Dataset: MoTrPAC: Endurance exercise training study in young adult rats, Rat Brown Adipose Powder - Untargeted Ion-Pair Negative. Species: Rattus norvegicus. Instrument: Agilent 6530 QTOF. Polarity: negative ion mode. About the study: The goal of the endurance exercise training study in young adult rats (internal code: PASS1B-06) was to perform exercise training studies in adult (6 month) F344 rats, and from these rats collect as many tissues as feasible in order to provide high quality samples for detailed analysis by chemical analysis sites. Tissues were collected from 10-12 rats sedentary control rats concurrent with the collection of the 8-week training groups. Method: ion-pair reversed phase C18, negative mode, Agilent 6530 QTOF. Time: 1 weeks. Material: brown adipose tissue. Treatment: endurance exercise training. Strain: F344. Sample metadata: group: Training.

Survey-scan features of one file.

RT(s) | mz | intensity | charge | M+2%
974 | 530.232 | 2.5e3 | - | -
975 | 495.308 | 2.4e3 | - | -
976 | 596.393 | 7.4e3 | 1 | -
976 | 684.347 | 3.8e3 | 1 | -
976 | 939.277 | 2.6e3 | 1 | -
976 | 769.324 | 2.4e3 | - | -
976 | 1024.254 | 2.2e3 | - | -
977 | 634.270 | 4.3e3 | 1 | -
977 | 889.202 | 2.1e3 | 1 | -
978 | 549.292 | 6.7e3 | 1 | -
978 | 578.348 | 5.2e3 | 1 | 20
978 | 719.247 | 3.7e3 | - | -
978 | 804.224 | 3.5e3 | 1 | -
979 | 974.179 | 3.1e3 | - | -
980 | 373.295 | 3.8e3 | - | -
980 | 352.246 | 2.3e3 | - | -
980 | 354.227 | 2.2e3 | - | -
981 | 569.358 | 5.0e3 | - | -
982 | 418.299 | 2.0e3 | - | -
983 | 391.292 | 2.1e3 | - | -
985 | 604.364 | 4.1e3 | - | -
985 | 492.319 | 3.8e3 | 1 | -
985 | 708.328 | 3.7e3 | 1 | -
985 | 444.315 | 3.4e3 | - | -
986 | 684.346 | 4.1e3 | - | -
986 | 392.243 | 4.0e3 | 1 | -
986 | 443.247 | 2.9e3 | - | -
986 | 399.323 | 2.2e3 | - | -
987 | 386.328 | 5.0e3 | 1 | -
987 | 389.267 | 3.5e3 | - | -
987 | 467.287 | 3.5e3 | 1 | 32
987 | 854.300 | 3.3e3 | - | -
989 | 357.280 | 2.9e3 | - | -
990 | 852.543 | 5.1e3 | - | -
990 | 848.561 | 3.8e3 | - | -
990 | 867.533 | 2.3e3 | - | -
991 | 861.503 | 3.8e3 | 1 | -
992 | 351.252 | 2.6e3 | - | -
992 | 354.227 | 2.4e3 | - | -
992 | 417.323 | 2.3e3 | - | -
995 | 445.369 | 3.2e3 | - | -
995 | 748.486 | 3.1e3 | 1 | -
995 | 493.327 | 3.0e3 | - | -
996 | 772.514 | 3.8e3 | 1 | 26
997 | 459.330 | 3.8e3 | - | -
997 | 571.373 | 3.7e3 | 1 | -
997 | 460.332 | 2.1e3 | - | -
999 | 572.313 | 3.3e3 | 1 | -
1000 | 295.264 | 5.8e3 | 1 | -
1004 | 313.171 | 2.1e3 | - | -
1005 | 417.322 | 9.7e3 | 1 | -
1007 | 415.324 | 2.5e3 | - | -
1009 | 544.280 | 5.7e3 | 1 | -
1009 | 333.280 | 4.6e3 | - | -
1010 | 721.314 | 7.7e3 | 1 | -
1010 | 976.247 | 4.5e3 | 1 | -
1010 | 1061.224 | 3.7e3 | 1 | -
1010 | 1146.201 | 2.8e3 | - | -
1011 | 806.292 | 6.7e3 | 1 | -
1011 | 891.269 | 4.3e3 | 1 | -
1011 | 848.539 | 3.5e3 | - | -
1014 | 886.578 | 2.0e3 | - | -
1015 | 613.383 | 6.4e3 | - | -
1015 | 484.277 | 3.7e3 | 1 | -
1015 | 610.408 | 3.4e3 | 1 | -
1015 | 662.354 | 2.7e3 | 1 | -
1015 | 369.301 | 2.5e3 | - | -
1016 | 577.375 | 7.2e3 | 1 | -
1020 | 494.327 | 2.3e3 | - | -
1022 | 463.289 | 2.9e3 | - | -
1022 | 359.295 | 2.3e3 | - | -
1024 | 985.832 | 9.8e3 | 1 | 24
1024 | 447.271 | 8.6e3 | 1 | -
1024 | 465.176 | 7.8e3 | 1 | 41
1024 | 671.521 | 6.4e3 | 1 | -
1024 | 945.488 | 6.3e3 | 1 | -
1024 | 453.220 | 5.4e3 | 1 | -
1024 | 613.560 | 5.0e3 | 1 | -
1024 | 674.496 | 4.3e3 | 1 | -
1024 | 1030.465 | 3.7e3 | 1 | -
1024 | 1029.876 | 3.7e3 | 1 | 47
1024 | 1011.859 | 3.5e3 | 1 | 44
1024 | 983.816 | 2.4e3 | 1 | -
1024 | 532.249 | 2.4e3 | - | -
1024 | 535.223 | 2.3e3 | - | -
1024 | 1115.443 | 2.3e3 | - | -
1025 | 462.202 | 2.4e3 | - | -
1028 | 572.312 | 4.6e3 | 1 | -
1028 | 615.535 | 3.1e3 | - | -
1029 | 494.326 | 2.5e3 | - | -
1029 | 593.552 | 2.3e3 | - | -
1030 | 394.258 | 9.2e3 | 1 | -
1030 | 391.284 | 9.2e3 | 1 | -
1030 | 564.344 | 3.0e3 | - | -
1030 | 778.581 | 2.1e3 | - | -
1031 | 977.912 | 6.5e3 | 1 | 43
1031 | 668.405 | 3.5e3 | - | -
1031 | 605.406 | 2.2e3 | 1 | -
1036 | 1030.466 | 6.0e3 | 1 | -
1036 | 844.569 | 2.6e3 | - | -
1037 | 409.312 | 8.4e3 | 1 | -
1037 | 1115.444 | 4.3e3 | 1 | -
1038 | 446.332 | 3.8e3 | 1 | -
1038 | 373.311 | 3.3e3 | 1 | -
1038 | 796.529 | 2.2e3 | - | -
1039 | 684.397 | 6.3e3 | 1 | -
1039 | 621.400 | 4.1e3 | 1 | -
1039 | 878.654 | 2.3e3 | - | -
1040 | 825.608 | 2.1e3 | - | -
1041 | 477.310 | 2.2e3 | 1 | -
1042 | 472.347 | 5.7e3 | 1 | -
1045 | 297.280 | 1.1e4 | 1 | -
1046 | 863.580 | 3.7e3 | - | -
